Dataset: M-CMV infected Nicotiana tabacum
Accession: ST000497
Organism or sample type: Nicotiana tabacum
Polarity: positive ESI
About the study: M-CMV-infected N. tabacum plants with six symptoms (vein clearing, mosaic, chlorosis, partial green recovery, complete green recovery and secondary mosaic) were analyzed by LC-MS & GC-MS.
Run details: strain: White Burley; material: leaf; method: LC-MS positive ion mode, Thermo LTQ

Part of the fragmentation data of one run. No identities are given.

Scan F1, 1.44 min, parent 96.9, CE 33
69.0 5
96.9 999

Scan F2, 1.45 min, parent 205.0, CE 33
170.0 72
186.1 89
187.3 296
188.0 999

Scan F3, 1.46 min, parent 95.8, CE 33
95.0 999
96.1 541

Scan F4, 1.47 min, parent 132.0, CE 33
85.9 999

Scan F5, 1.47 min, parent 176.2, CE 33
130.0 999

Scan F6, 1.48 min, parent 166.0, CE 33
132.8 111
134.0 59
148.9 999

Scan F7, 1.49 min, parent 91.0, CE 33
61.9 30
73.0 19
90.9 999

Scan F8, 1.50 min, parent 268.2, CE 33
88.9 107
135.9 999
137.0 35
250.8 134

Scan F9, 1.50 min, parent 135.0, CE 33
88.9 999
135.1 188

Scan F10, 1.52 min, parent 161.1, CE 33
105.9 66
106.9 260
117.9 33
130.0 38
132.0 86
143.1 99
143.9 999
146.0 31
161.1 102

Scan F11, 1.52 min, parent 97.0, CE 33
69.0 9
97.1 999

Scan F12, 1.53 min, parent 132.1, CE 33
86.0 999
131.9 36
